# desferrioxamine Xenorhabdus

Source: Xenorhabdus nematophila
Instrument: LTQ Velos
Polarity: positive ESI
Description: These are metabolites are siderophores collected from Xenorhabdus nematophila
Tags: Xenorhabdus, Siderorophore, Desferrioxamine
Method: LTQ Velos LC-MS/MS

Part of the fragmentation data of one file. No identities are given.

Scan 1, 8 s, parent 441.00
m/e	Intensity
326.316	999
227.023	233
245.037	94
197.018	43

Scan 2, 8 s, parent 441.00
m/e	Intensity
326.319	999
227.023	231
245.036	93
197.019	42

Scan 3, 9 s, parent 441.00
m/e	Intensity
326.310	999
227.020	237
245.033	96
197.017	43

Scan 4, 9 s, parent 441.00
m/e	Intensity
326.303	999
227.018	241
245.032	97
197.014	44

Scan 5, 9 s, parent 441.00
m/e	Intensity
326.305	999
227.018	238
245.031	96
197.015	43

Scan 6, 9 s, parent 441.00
m/e	Intensity
326.298	999
227.015	244
245.029	98
197.015	44

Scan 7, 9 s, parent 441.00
m/e	Intensity
326.303	999
227.015	242
245.031	97
197.015	44

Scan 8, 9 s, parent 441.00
m/e	Intensity
326.301	999
227.018	247
245.033	99
197.017	44
423.098	20

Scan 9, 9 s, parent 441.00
m/e	Intensity
326.299	999
227.017	247
245.035	99
197.017	44
423.097	20

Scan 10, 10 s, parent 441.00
m/e	Intensity
326.302	999
227.018	243
245.036	98
197.018	43
423.098	20

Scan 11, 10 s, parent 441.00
m/e	Intensity
326.295	999
227.017	246
245.033	98
197.016	44
423.097	20

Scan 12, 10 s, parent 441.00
m/e	Intensity
326.301	999
227.019	242
245.033	97
197.017	43
423.099	20

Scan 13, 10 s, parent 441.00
m/e	Intensity
326.304	999
227.021	239
245.034	95
197.018	42
423.100	20

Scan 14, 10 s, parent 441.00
m/e	Intensity
326.306	999
227.019	238
245.034	95
197.018	42

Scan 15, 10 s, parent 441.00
m/e	Intensity
326.308	999
227.015	237
245.034	94
197.018	42

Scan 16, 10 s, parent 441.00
m/e	Intensity
326.303	999
227.015	240
245.034	95
197.017	42

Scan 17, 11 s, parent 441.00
m/e	Intensity
326.299	999
227.015	245
245.036	97
197.019	43
423.103	20

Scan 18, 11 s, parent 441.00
m/e	Intensity
326.302	999
227.017	243
245.036	96
197.021	43
423.105	20

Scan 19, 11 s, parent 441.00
m/e	Intensity
326.306	999
227.020	241
245.038	95
197.022	43
423.103	20

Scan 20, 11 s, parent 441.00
m/e	Intensity
326.298	999
227.017	245
245.033	97
197.020	44
423.099	20

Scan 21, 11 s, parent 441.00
m/e	Intensity
326.302	999
227.019	243
245.034	97
197.024	44

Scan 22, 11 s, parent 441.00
m/e	Intensity
326.307	999
227.021	240
245.036	96
197.025	43

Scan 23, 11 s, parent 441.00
m/e	Intensity
326.300	999
227.020	243
245.035	97
197.024	44

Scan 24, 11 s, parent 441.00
m/e	Intensity
326.304	999
227.019	241
245.036	96
197.022	44

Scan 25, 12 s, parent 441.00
m/e	Intensity
326.306	999
227.018	239
245.036	96
197.021	44

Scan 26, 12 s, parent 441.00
m/e	Intensity
326.306	999
227.020	238
245.034	95
197.020	43

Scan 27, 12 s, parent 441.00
m/e	Intensity
326.310	999
227.020	236
245.034	95
197.020	43

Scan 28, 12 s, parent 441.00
m/e	Intensity
326.310	999
227.021	234
245.035	94
197.019	43

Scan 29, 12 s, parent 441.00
m/e	Intensity
326.311	999
227.020	233
245.038	94
197.020	42

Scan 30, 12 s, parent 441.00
m/e	Intensity
326.312	999
227.018	231
245.036	94
197.017	42

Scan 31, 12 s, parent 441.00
m/e	Intensity
326.313	999
227.017	229
245.036	93
197.018	42

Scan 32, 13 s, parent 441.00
m/e	Intensity
326.313	999
227.014	228
245.036	92
197.016	42

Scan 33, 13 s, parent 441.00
m/e	Intensity
326.315	999
227.016	227
245.037	92
197.018	42

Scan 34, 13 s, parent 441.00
m/e	Intensity
326.315	999
227.016	227
245.037	92
197.019	42

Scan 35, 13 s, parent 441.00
m/e	Intensity
326.311	999
227.014	228
245.033	92
197.016	42

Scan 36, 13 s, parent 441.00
m/e	Intensity
326.305	999
227.014	236
245.034	95
197.014	43
423.095	20

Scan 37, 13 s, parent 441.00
m/e	Intensity
326.303	999
227.015	236
245.036	95
197.013	43

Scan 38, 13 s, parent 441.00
m/e	Intensity
326.304	999
227.015	236
245.036	95
197.011	43
423.096	20

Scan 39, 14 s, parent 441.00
m/e	Intensity
326.308	999
227.017	237
245.036	94
197.013	42

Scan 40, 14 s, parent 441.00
m/e	Intensity
326.301	999
227.014	240
245.036	95
197.012	43
423.097	20

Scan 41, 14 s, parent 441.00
m/e	Intensity
326.303	999
227.015	236
245.037	94
197.012	43
423.100	20

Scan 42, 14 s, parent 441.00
m/e	Intensity
326.305	999
227.017	236
245.039	94
197.012	43
423.102	20

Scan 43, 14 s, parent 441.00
m/e	Intensity
326.302	999
227.015	235
245.038	93
197.012	43
423.102	20

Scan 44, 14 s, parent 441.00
m/e	Intensity
326.297	999
227.016	239
245.036	95
197.011	44
423.103	20

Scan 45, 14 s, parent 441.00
m/e	Intensity
326.289	999
227.013	242
245.037	97
197.008	44
423.098	21

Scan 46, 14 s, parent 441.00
m/e	Intensity
326.292	999
227.011	241
245.034	96
197.006	44
423.097	20

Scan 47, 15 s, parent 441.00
m/e	Intensity
326.287	999
227.010	245
245.034	98
197.004	44
423.096	21

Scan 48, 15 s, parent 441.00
m/e	Intensity
326.289	999
227.010	241
245.034	97
197.004	44
423.096	21

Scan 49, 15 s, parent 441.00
m/e	Intensity
326.284	999
227.010	243
245.031	97
197.002	44
423.095	21

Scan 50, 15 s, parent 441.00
m/e	Intensity
326.286	999
227.009	241
245.032	96
197.003	44
423.095	21

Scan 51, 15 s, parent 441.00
m/e	Intensity
326.292	999
227.009	239
245.033	96
197.006	44
423.096	20

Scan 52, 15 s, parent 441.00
m/e	Intensity
326.295	999
227.010	238
245.034	95
197.006	43
423.096	20

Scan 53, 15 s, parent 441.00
m/e	Intensity
326.297	999
227.012	236
245.032	95
197.004	43
423.094	20

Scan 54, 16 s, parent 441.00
m/e	Intensity
326.302	999
227.014	234
245.034	94
197.005	42

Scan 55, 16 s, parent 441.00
m/e	Intensity
326.302	999
227.011	235
245.033	94
197.003	42

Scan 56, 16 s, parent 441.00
m/e	Intensity
326.302	999
227.010	237
245.033	95
197.001	43

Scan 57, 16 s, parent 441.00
m/e	Intensity
326.304	999
227.008	235
245.032	94
197.003	42

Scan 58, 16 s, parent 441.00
m/e	Intensity
326.305	999
227.014	233
245.036	93
197.010	42

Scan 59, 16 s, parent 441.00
m/e	Intensity
326.303	999
227.012	240
245.034	95
197.009	44
423.096	20

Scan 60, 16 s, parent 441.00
m/e	Intensity
326.228	999
227.015	239
245.038	95
197.014	43
423.104	20

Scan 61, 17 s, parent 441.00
m/e	Intensity
326.221	999
227.014	245
245.035	97
197.013	44
423.100	21

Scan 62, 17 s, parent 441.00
m/e	Intensity
326.219	999
227.012	243
245.035	96
197.013	44
423.096	20

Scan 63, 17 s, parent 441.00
m/e	Intensity
326.225	999
227.014	241
245.037	95
197.015	43
423.098	20

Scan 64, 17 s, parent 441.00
m/e	Intensity
326.219	999
227.015	245
245.037	96
197.013	44
423.096	21

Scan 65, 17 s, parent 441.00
m/e	Intensity
326.226	999
227.020	242
245.041	95
197.016	43
423.100	20

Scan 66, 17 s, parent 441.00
m/e	Intensity
326.231	999
227.019	241
245.042	95
197.017	43
423.099	20

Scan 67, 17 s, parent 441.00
m/e	Intensity
326.235	999
227.023	239
245.044	95
197.021	43
423.102	20

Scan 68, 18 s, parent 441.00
m/e	Intensity
326.236	999
227.021	238
245.042	94
197.019	43
423.103	20

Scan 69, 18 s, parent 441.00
m/e	Intensity
326.239	999
227.018	237
245.041	94
197.019	43

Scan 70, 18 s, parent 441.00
m/e	Intensity
326.238	999
227.018	235
245.038	94
197.017	43

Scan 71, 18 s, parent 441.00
m/e	Intensity
326.242	999
227.024	235
245.041	93
197.024	43

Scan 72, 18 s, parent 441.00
m/e	Intensity
326.327	999
227.026	233
245.042	93
197.025	43

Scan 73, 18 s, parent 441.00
m/e	Intensity
326.327	999
227.027	231
245.042	92
197.023	42

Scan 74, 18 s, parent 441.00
m/e	Intensity
326.320	999
227.024	235
245.043	93
197.023	43

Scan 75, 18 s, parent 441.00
m/e	Intensity
326.318	999
227.023	234
245.039	93
197.021	43

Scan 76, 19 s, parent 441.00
m/e	Intensity
326.311	999
227.020	239
245.038	95
197.020	44

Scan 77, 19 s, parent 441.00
m/e	Intensity
326.306	999
227.019	247
245.037	98
197.017	45
423.100	20

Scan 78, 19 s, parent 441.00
m/e	Intensity
326.307	999
227.016	246
245.037	97
197.016	45
423.096	20

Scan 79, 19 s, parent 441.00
m/e	Intensity
326.312	999
227.021	244
245.038	96
197.018	44
423.098	20

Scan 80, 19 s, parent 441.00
m/e	Intensity
326.307	999
227.020	246
245.039	97
197.017	45
423.096	20

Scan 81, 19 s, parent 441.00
m/e	Intensity
326.310	999
227.019	243
245.038	96
197.019	44

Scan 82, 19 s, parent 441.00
m/e	Intensity
326.310	999
227.017	240
245.036	95
197.017	43

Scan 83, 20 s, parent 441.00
m/e	Intensity
326.312	999
227.016	239
245.035	95
197.020	43

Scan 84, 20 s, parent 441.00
m/e	Intensity
326.317	999
227.022	238
245.036	94
197.021	43

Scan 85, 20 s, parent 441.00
m/e	Intensity
326.318	999
227.019	235
245.036	93
197.021	42

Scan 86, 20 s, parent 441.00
m/e	Intensity
326.319	999
227.018	235
245.036	92
197.020	42

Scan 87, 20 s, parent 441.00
m/e	Intensity
326.317	999
227.018	235
245.033	93
197.017	42

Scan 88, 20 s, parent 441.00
m/e	Intensity
326.318	999
227.019	233
245.033	93
197.018	42

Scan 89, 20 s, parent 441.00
m/e	Intensity
326.320	999
227.019	232
245.034	93
197.018	42

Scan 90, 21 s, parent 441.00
m/e	Intensity
326.319	999
227.019	235
245.034	95
197.019	42

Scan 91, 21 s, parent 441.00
m/e	Intensity
326.318	999
227.017	234
245.030	94
197.017	42
